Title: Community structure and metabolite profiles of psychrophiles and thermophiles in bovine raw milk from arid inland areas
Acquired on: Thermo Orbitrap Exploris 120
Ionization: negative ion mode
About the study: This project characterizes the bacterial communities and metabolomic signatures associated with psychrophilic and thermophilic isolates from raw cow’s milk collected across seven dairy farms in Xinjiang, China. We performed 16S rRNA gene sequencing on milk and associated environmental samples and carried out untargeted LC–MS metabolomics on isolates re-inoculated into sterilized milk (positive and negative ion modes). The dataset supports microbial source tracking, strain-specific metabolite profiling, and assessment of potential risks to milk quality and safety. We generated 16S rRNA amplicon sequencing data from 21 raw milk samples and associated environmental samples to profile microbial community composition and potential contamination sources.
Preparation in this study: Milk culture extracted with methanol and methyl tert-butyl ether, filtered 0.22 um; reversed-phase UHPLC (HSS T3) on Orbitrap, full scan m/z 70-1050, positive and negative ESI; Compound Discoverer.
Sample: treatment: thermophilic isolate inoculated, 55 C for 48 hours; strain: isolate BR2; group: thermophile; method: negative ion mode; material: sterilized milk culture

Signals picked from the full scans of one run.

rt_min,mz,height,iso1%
7.27,472.8669,1.7e5,-
7.27,740.4828,1.6e5,-
7.27,957.5347,1.3e5,-
7.27,406.3079,1.2e5,-
7.28,297.0480,1.6e5,-
7.28,597.4217,1.5e5,-
7.28,698.4861,1.5e5,-
7.28,579.0362,1.2e5,-
7.28,827.1637,1.2e5,-
7.28,822.3723,1.2e5,-
7.28,822.5810,1.1e5,-
7.29,730.4718,1.4e5,-
7.29,763.5796,1.4e5,-
7.29,381.3748,1.3e5,-
7.29,987.7643,1.4e5,-
7.29,903.5284,1.3e5,-
7.29,682.6015,1.3e5,-
7.30,916.6070,1.8e5,-
7.30,693.1278,1.2e5,-
7.30,239.0674,1.1e5,-
7.30,898.5668,1.0e5,-
7.31,464.1278,1.5e5,-
7.31,549.3576,1.5e5,-
7.31,597.4942,1.8e5,-
7.32,579.1447,1.5e5,-
7.32,331.2684,1.4e5,-
7.32,701.4172,1.4e5,-
7.32,381.3385,1.4e5,-
7.32,576.1878,1.4e5,-
7.32,954.7501,1.2e5,-
7.32,739.5390,1.8e5,-
7.32,101.9342,1.4e5,-
7.32,722.5086,1.2e5,-
7.32,437.2772,1.1e5,-
7.33,100.9262,1.4e5,-
7.33,833.5215,1.3e5,-
7.33,579.0355,1.2e5,-
7.33,587.2588,1.1e5,-
7.33,939.6707,1.2e5,-
7.34,657.1943,1.5e5,-
